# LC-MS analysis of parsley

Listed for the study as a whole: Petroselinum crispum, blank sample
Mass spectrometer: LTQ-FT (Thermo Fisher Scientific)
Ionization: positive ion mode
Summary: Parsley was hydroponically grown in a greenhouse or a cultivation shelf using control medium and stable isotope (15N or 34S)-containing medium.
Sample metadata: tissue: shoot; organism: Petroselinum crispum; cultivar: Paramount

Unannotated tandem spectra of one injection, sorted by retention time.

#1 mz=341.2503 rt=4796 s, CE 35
ions = [(109.028, 23), (120.981, 43), (135.080, 44), (146.974, 20), (149.108, 28), (160.995, 23), (247.216, 55), (305.281, 33), (323.254, 999)]

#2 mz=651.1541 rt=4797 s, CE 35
ions = [(271.167, 999), (272.114, 415), (433.099, 39), (434.256, 21), (475.097, 48), (519.182, 523), (520.194, 451), (565.213, 53), (566.320, 66), (634.050, 88)]

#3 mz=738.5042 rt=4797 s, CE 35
ions = [(597.518, 999), (598.640, 539), (693.184, 22)]

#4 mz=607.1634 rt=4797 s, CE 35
ions = [(271.177, 999), (475.191, 758), (526.479, 22), (537.333, 20), (559.422, 26), (588.611, 90), (589.424, 72)]

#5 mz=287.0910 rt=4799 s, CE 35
ions = [(200.953, 30), (202.145, 54), (203.002, 999)]

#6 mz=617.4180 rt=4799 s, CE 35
ions = [(209.208, 126), (357.233, 159), (407.258, 79), (411.360, 89), (425.473, 663), (452.275, 84), (469.370, 163), (481.356, 85), (485.273, 72), (497.476, 79), (523.518, 82), (525.431, 210), (534.420, 72), (571.089, 78), (581.840, 78), (589.555, 119), (596.779, 131), (599.236, 999)]

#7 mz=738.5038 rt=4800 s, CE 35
ions = [(597.543, 999), (598.635, 496), (721.552, 41)]

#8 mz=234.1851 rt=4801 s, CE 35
ions = [(104.913, 365), (121.951, 999)]

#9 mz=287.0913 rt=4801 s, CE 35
ions = [(201.011, 29), (202.219, 72), (202.966, 999)]

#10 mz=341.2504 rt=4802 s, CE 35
ions = [(307.351, 31), (325.289, 999)]

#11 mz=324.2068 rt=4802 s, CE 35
ions = [(212.151, 36), (268.124, 999)]

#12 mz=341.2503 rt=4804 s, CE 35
ions = [(307.328, 46), (325.306, 999)]

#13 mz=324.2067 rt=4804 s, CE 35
ions = [(212.011, 33), (268.175, 999)]

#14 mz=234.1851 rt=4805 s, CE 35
ions = [(104.932, 359), (121.943, 999)]

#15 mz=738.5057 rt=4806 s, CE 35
ions = [(597.593, 999), (720.479, 26)]

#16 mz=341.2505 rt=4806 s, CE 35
ions = [(307.332, 42), (325.299, 999)]

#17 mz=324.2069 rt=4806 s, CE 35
ions = [(212.074, 47), (268.131, 999)]

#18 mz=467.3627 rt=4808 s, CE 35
ions = [(208.958, 129), (234.267, 999), (281.235, 132), (341.146, 113), (365.873, 156), (379.179, 95), (380.359, 180), (381.184, 86), (398.435, 95), (403.329, 95), (407.186, 130), (411.379, 112), (425.981, 104), (439.183, 112), (449.485, 727), (450.336, 95), (451.937, 130), (458.123, 275)]

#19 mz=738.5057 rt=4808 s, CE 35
ions = [(597.540, 999)]

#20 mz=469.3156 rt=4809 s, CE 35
ions = [(179.068, 171), (207.123, 325), (223.138, 271), (273.316, 326), (294.234, 214), (301.121, 309), (315.092, 200), (335.139, 214), (341.032, 214), (351.866, 430), (364.717, 170), (385.324, 490), (386.396, 223), (411.458, 170), (423.234, 368), (427.879, 860), (439.451, 228), (451.320, 999)]

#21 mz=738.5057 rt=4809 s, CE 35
ions = [(597.510, 999), (598.559, 455), (708.288, 22), (721.118, 48)]

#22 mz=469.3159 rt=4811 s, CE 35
ions = [(246.882, 148), (258.108, 93), (277.288, 148), (307.691, 117), (319.980, 117), (338.234, 101), (349.294, 116), (355.653, 92), (367.348, 148), (405.380, 168), (408.285, 408), (415.228, 85), (417.736, 234), (428.324, 176), (433.366, 85), (449.343, 109), (451.342, 999), (460.226, 237)]

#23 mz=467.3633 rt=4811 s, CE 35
ions = [(207.090, 168), (234.247, 759), (381.297, 299), (385.790, 260), (407.284, 156), (409.088, 422), (439.186, 347), (449.325, 999), (453.304, 120)]

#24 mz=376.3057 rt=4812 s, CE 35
ions = [(133.005, 205), (151.041, 999), (173.049, 60), (211.005, 78), (262.053, 59), (271.769, 168), (304.213, 137), (314.270, 84), (322.770, 102), (330.074, 126), (332.655, 66), (341.179, 586), (345.229, 411), (357.320, 391), (358.221, 599), (358.895, 226), (361.392, 89), (366.803, 59)]

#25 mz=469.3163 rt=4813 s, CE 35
ions = [(142.991, 99), (156.990, 79), (189.185, 126), (201.043, 117), (245.041, 107), (295.219, 87), (305.332, 97), (321.330, 252), (330.352, 98), (385.167, 87), (405.327, 87), (407.179, 174), (445.947, 136), (446.860, 78), (451.232, 999), (452.201, 146), (459.897, 320), (462.900, 290)]

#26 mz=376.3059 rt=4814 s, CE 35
ions = [(114.980, 241), (149.974, 112), (151.055, 999), (242.061, 112), (266.154, 196), (276.046, 111), (281.250, 130), (304.302, 130), (326.943, 548), (327.667, 863), (329.079, 111), (330.671, 195), (334.776, 328), (335.390, 207), (341.179, 588), (355.056, 123), (357.357, 230), (367.053, 317)]

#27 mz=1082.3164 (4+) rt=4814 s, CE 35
ions = [(415.448, 240), (515.284, 87), (786.755, 129), (832.854, 230), (851.807, 220), (903.540, 101), (916.888, 679), (917.510, 362), (918.148, 194), (989.330, 98), (1180.222, 214), (1203.485, 89), (1247.161, 760), (1248.104, 279), (1271.266, 246), (1304.637, 999), (1334.349, 290), (1365.696, 88)]

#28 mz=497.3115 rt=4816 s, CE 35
ions = [(171.056, 76), (185.088, 96), (199.191, 66), (243.216, 107), (259.250, 110), (283.346, 75), (297.239, 68), (309.254, 100), (323.338, 61), (327.360, 84), (333.276, 115), (335.313, 999), (351.331, 237), (369.295, 126), (405.245, 63), (443.487, 451), (461.314, 224), (479.212, 774)]

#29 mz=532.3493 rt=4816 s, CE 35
ions = [(226.955, 183), (228.974, 183), (293.072, 318), (297.122, 267), (308.099, 251), (326.093, 200), (398.389, 217), (405.167, 149), (420.121, 749), (427.017, 217), (429.069, 272), (451.232, 200), (460.150, 166), (486.277, 167), (488.117, 268), (513.948, 506), (514.548, 999), (515.284, 167)]

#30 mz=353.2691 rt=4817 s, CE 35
ions = [(123.012, 23), (148.958, 28), (159.184, 30), (163.106, 40), (165.079, 20), (173.143, 43), (177.089, 40), (187.226, 36), (195.058, 20), (243.270, 279), (261.284, 999), (263.278, 22), (279.248, 110), (311.293, 25), (312.141, 49), (335.296, 543)]

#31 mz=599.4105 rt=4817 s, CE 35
ions = [(207.065, 50), (221.137, 247), (225.150, 40), (273.331, 59), (313.334, 45), (335.764, 67), (337.114, 43), (391.332, 105), (401.484, 43), (413.326, 95), (441.539, 66), (453.531, 46), (507.505, 999), (533.502, 99), (541.305, 42), (553.430, 207), (563.437, 114), (581.530, 750)]

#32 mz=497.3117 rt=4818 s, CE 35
ions = [(159.059, 130), (171.151, 119), (173.133, 203), (201.152, 140), (243.126, 262), (281.243, 149), (289.349, 119), (295.264, 135), (315.334, 166), (333.267, 267), (345.328, 204), (351.392, 527), (363.268, 114), (369.375, 484), (425.377, 217), (443.492, 774), (461.416, 656), (479.364, 999)]

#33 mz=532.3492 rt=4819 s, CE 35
ions = [(204.932, 169), (279.852, 350), (304.327, 168), (353.394, 383), (398.438, 168), (408.244, 284), (431.495, 154), (434.425, 185), (446.543, 235), (473.990, 169), (476.372, 185), (485.985, 236), (488.078, 169), (497.232, 802), (500.186, 437), (508.569, 700), (514.996, 999), (522.688, 458)]

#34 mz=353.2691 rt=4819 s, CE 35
ions = [(120.971, 29), (123.000, 21), (135.104, 23), (137.054, 20), (149.011, 36), (151.085, 24), (163.070, 41), (173.178, 28), (177.140, 31), (187.182, 24), (243.269, 301), (261.298, 999), (263.227, 29), (279.323, 92), (317.340, 54), (335.279, 418)]

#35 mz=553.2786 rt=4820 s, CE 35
ions = [(241.207, 239), (259.138, 107), (264.185, 90), (305.175, 117), (372.309, 102), (382.183, 999), (409.206, 128), (419.168, 175), (436.302, 520), (448.342, 122), (455.304, 90), (502.350, 107), (505.364, 96), (522.377, 116), (527.366, 123), (534.502, 619), (535.426, 580), (543.529, 190)]

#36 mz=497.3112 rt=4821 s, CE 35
ions = [(159.161, 110), (173.069, 59), (187.231, 65), (201.123, 61), (243.274, 107), (301.159, 63), (317.295, 101), (333.377, 62), (335.348, 999), (341.412, 96), (351.346, 276), (369.345, 175), (387.309, 121), (405.250, 87), (425.384, 67), (443.455, 406), (461.440, 243), (478.984, 266)]

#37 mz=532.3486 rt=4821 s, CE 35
ions = [(228.235, 200), (237.153, 78), (270.823, 216), (290.096, 113), (307.251, 113), (353.304, 338), (381.196, 90), (461.502, 193), (469.326, 155), (487.516, 181), (488.122, 200), (488.881, 192), (497.415, 248), (513.250, 147), (514.527, 999), (515.243, 135)]

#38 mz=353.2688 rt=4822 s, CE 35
ions = [(123.040, 38), (135.060, 29), (147.007, 21), (149.148, 36), (161.019, 23), (163.091, 49), (173.138, 43), (177.090, 35), (179.055, 23), (187.121, 31), (233.252, 21), (243.220, 306), (261.183, 999), (263.190, 38), (279.263, 105), (317.299, 49), (335.280, 518)]

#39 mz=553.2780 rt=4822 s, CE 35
ions = [(241.122, 84), (289.239, 66), (315.168, 77), (321.369, 122), (326.189, 61), (364.257, 111), (382.329, 999), (383.266, 150), (389.122, 167), (436.347, 261), (437.261, 134), (454.056, 90), (493.105, 81), (517.003, 144), (520.758, 66), (534.969, 201), (535.589, 249), (544.210, 78)]

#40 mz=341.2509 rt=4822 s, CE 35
ions = [(121.028, 31), (135.070, 38), (146.978, 23), (247.283, 42), (305.243, 32), (323.285, 999)]

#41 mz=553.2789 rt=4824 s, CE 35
ions = [(272.983, 123), (275.145, 109), (321.161, 167), (329.959, 98), (338.992, 147), (364.172, 159), (382.312, 999), (418.369, 140), (426.991, 98), (436.343, 835), (439.346, 135), (454.414, 178), (458.157, 110), (467.418, 100), (489.468, 155), (507.122, 186), (534.498, 236), (535.513, 611)]

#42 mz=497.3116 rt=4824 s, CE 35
ions = [(186.936, 99), (243.247, 113), (259.230, 95), (262.323, 233), (317.331, 100), (328.369, 89), (334.386, 113), (335.358, 678), (336.321, 999), (370.361, 209), (405.250, 86), (406.405, 117), (443.543, 107), (444.406, 311), (461.164, 83), (462.381, 546), (479.327, 243), (480.344, 509)]

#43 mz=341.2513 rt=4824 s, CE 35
ions = [(108.976, 20), (121.017, 27), (135.113, 36), (146.984, 20), (149.088, 20), (217.128, 21), (323.236, 999)]

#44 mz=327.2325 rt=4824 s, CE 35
ions = [(136.952, 128), (163.091, 84), (175.105, 121), (177.154, 147), (189.061, 309), (191.216, 223), (203.133, 304), (205.158, 91), (215.194, 158), (217.109, 195), (229.078, 115), (231.149, 145), (243.099, 224), (249.256, 90), (257.195, 138), (271.251, 357), (285.303, 95), (309.193, 999)]

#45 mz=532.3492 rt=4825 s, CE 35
ions = [(167.087, 215), (251.255, 188), (270.984, 134), (287.135, 174), (327.318, 201), (333.714, 160), (340.231, 120), (353.191, 134), (353.999, 253), (361.138, 155), (472.934, 161), (473.825, 215), (486.762, 242), (498.171, 868), (501.080, 269), (501.957, 282), (515.386, 999), (516.228, 242)]

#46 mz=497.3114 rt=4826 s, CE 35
ions = [(213.137, 88), (243.304, 105), (262.320, 214), (316.369, 78), (318.337, 98), (333.345, 138), (334.258, 159), (335.408, 999), (351.395, 205), (352.434, 177), (369.282, 152), (370.207, 102), (443.353, 313), (444.515, 411), (461.383, 138), (462.493, 469), (479.358, 383), (480.434, 634)]

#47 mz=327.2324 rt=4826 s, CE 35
ions = [(137.026, 127), (163.046, 94), (175.062, 118), (177.193, 146), (189.158, 372), (191.138, 264), (203.155, 377), (215.127, 171), (217.117, 240), (229.221, 153), (231.176, 162), (243.154, 293), (245.163, 125), (249.266, 98), (257.261, 177), (271.159, 364), (285.238, 153), (309.233, 999)]

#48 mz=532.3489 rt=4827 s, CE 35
ions = [(269.948, 124), (335.166, 161), (347.163, 261), (351.658, 161), (362.923, 112), (399.365, 380), (405.449, 157), (420.236, 195), (425.406, 170), (429.657, 124), (453.313, 177), (459.433, 284), (498.329, 335), (503.373, 186), (513.089, 124), (514.619, 161), (515.412, 999), (523.591, 149)]

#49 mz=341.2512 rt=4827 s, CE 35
ions = [(109.013, 28), (121.019, 34), (135.117, 30), (146.960, 23), (149.015, 23), (161.035, 22), (189.073, 24), (217.123, 22), (247.284, 59), (299.353, 22), (305.315, 30), (323.247, 999)]

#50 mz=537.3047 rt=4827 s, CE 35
ions = [(184.946, 181), (203.055, 693), (259.123, 999), (276.173, 163), (313.160, 201), (365.310, 144), (366.207, 266), (375.242, 561), (397.335, 135), (433.067, 135), (439.409, 190), (456.030, 183), (481.283, 389), (492.024, 219), (505.408, 172), (507.161, 183), (519.562, 332), (528.628, 144)]

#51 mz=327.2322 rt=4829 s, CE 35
ions = [(137.006, 156), (163.133, 103), (175.105, 103), (177.072, 172), (189.079, 374), (191.187, 279), (203.086, 432), (205.178, 97), (215.106, 219), (217.154, 245), (229.115, 160), (231.110, 166), (243.058, 353), (245.273, 123), (257.122, 229), (271.281, 434), (285.135, 146), (309.231, 999)]

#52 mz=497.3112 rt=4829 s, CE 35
ions = [(183.084, 125), (201.075, 98), (261.280, 297), (262.276, 108), (304.195, 149), (334.318, 150), (335.277, 874), (336.321, 999), (351.912, 195), (370.356, 100), (387.410, 108), (406.258, 94), (443.405, 418), (444.349, 592), (461.466, 236), (462.424, 417), (479.506, 427), (480.446, 656)]

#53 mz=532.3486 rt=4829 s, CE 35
ions = [(194.983, 145), (214.145, 172), (256.841, 134), (269.214, 132), (309.371, 145), (325.343, 221), (353.913, 145), (365.436, 434), (383.234, 236), (473.854, 146), (484.475, 212), (497.154, 288), (498.575, 172), (511.873, 159), (515.349, 999), (516.384, 212)]

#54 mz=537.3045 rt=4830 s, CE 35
ions = [(203.073, 687), (277.030, 77), (294.217, 119), (299.031, 71), (301.172, 104), (329.062, 72), (349.818, 77), (373.261, 88), (375.316, 662), (391.737, 181), (439.517, 127), (458.361, 71), (490.927, 137), (491.658, 71), (515.891, 127), (519.301, 999), (520.663, 72), (528.189, 177)]

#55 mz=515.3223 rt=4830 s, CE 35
ions = [(177.153, 139), (237.256, 80), (305.260, 118), (317.352, 113), (335.295, 130), (339.051, 97), (344.808, 73), (349.960, 73), (372.203, 126), (437.491, 100), (444.939, 131), (450.863, 80), (461.458, 306), (469.524, 144), (484.957, 199), (497.342, 999), (505.807, 184), (506.707, 79)]

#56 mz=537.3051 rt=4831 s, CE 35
ions = [(184.855, 101), (202.973, 728), (244.054, 95), (259.190, 418), (325.093, 122), (357.328, 133), (373.451, 95), (375.358, 999), (456.497, 124), (458.412, 124), (466.693, 94), (479.306, 82), (481.225, 179), (487.824, 110), (503.342, 95), (518.397, 88), (519.358, 309), (523.061, 112)]

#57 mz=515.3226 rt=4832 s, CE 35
ions = [(173.193, 82), (179.864, 60), (187.173, 77), (271.341, 60), (311.287, 105), (331.296, 77), (349.184, 60), (353.433, 175), (385.658, 61), (404.991, 61), (423.116, 66), (423.746, 73), (441.485, 72), (462.857, 99), (473.419, 66), (474.244, 70), (497.361, 999), (498.224, 63)]

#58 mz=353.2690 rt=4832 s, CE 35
ions = [(123.067, 58), (137.070, 44), (150.021, 45), (151.066, 34), (163.138, 44), (164.013, 31), (174.031, 35), (188.156, 41), (243.252, 150), (261.216, 514), (262.188, 999), (264.316, 51), (279.259, 52), (280.199, 96), (313.320, 731), (318.394, 36), (331.098, 356), (335.795, 228)]

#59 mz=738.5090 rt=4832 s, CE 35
ions = [(597.508, 999)]

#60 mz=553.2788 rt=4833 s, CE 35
ions = [(275.160, 559), (276.879, 162), (283.222, 151), (288.148, 141), (371.175, 160), (377.426, 314), (391.195, 173), (426.950, 239), (438.149, 217), (473.459, 238), (479.539, 228), (489.381, 249), (493.599, 320), (502.695, 169), (510.615, 353), (535.566, 999), (536.425, 764), (545.535, 444)]

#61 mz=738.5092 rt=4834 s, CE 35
ions = [(597.569, 999)]

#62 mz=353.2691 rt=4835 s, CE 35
ions = [(123.163, 43), (149.166, 40), (150.123, 31), (163.146, 48), (163.981, 44), (173.129, 25), (197.083, 26), (243.207, 140), (244.275, 333), (261.291, 458), (262.305, 999), (295.125, 29), (313.229, 939), (318.266, 76), (331.126, 503), (335.383, 131), (336.273, 564), (344.924, 36)]

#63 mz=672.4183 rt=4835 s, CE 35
ions = [(236.949, 119), (331.342, 382), (417.184, 180), (451.319, 103), (496.857, 120), (499.560, 120), (535.795, 102), (555.189, 111), (568.421, 109), (605.139, 137), (609.264, 137), (613.427, 385), (623.535, 219), (635.863, 111), (636.627, 221), (637.601, 146), (654.289, 999), (655.111, 244)]

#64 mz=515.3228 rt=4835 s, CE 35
ions = [(209.240, 148), (218.851, 123), (261.300, 181), (262.090, 194), (311.173, 161), (353.293, 474), (431.209, 135), (441.202, 243), (443.303, 156), (455.396, 136), (461.337, 198), (467.044, 160), (480.535, 123), (491.915, 199), (496.799, 258), (497.513, 999), (505.819, 224)]

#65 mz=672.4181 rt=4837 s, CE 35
ions = [(313.357, 346), (320.256, 144), (331.223, 999), (353.428, 185), (363.115, 148), (420.369, 155), (489.103, 158), (492.651, 659), (510.099, 158), (513.472, 198), (522.334, 138), (575.373, 138), (613.128, 174), (637.289, 198), (649.017, 238), (653.922, 402), (654.542, 776), (655.528, 148)]

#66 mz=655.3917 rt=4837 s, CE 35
ions = [(324.962, 78), (412.249, 73), (429.026, 73), (457.899, 253), (487.319, 76), (491.237, 237), (539.304, 79), (595.762, 202), (598.789, 266), (599.535, 84), (613.324, 113), (614.061, 84), (624.163, 88), (635.511, 99), (636.633, 594), (637.380, 999), (638.111, 103), (639.173, 77)]

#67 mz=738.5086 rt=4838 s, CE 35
ions = [(597.576, 999), (719.949, 23)]

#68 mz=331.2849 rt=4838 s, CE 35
ions = [(313.226, 999)]

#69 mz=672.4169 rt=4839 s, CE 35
ions = [(313.293, 183), (323.258, 71), (327.170, 66), (331.257, 999), (345.429, 90), (492.719, 355), (500.159, 77), (509.721, 97), (530.886, 77), (567.532, 262), (569.136, 130), (573.445, 250), (585.529, 71), (604.357, 84), (611.614, 108), (619.174, 117), (653.364, 416), (654.366, 542)]

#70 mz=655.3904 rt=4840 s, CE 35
ions = [(271.889, 74), (317.167, 68), (323.102, 74), (328.074, 103), (411.308, 99), (443.489, 93), (468.789, 102), (511.683, 149), (518.714, 134), (595.642, 242), (598.231, 142), (599.797, 74), (600.633, 74), (609.326, 129), (613.085, 68), (619.458, 185), (636.790, 999), (637.490, 414)]

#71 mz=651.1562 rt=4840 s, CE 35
ions = [(271.119, 999), (433.120, 34), (475.201, 36), (501.223, 33), (519.222, 585), (565.245, 57), (633.467, 31)]

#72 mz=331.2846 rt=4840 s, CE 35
ions = [(313.265, 999)]

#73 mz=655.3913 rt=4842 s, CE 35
ions = [(307.064, 290), (347.168, 71), (401.129, 77), (413.227, 77), (468.193, 71), (491.328, 135), (524.297, 75), (544.467, 123), (549.279, 81), (565.532, 101), (575.456, 94), (582.198, 127), (595.549, 84), (609.183, 143), (613.549, 69), (636.695, 999), (637.378, 555), (638.778, 253)]

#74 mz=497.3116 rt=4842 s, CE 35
ions = [(158.988, 65), (165.082, 58), (225.228, 64), (243.279, 103), (309.239, 98), (313.385, 84), (317.303, 78), (333.233, 177), (335.344, 999), (345.390, 99), (351.391, 204), (369.310, 95), (377.353, 65), (387.282, 107), (425.472, 54), (443.484, 503), (461.399, 229), (479.333, 516)]
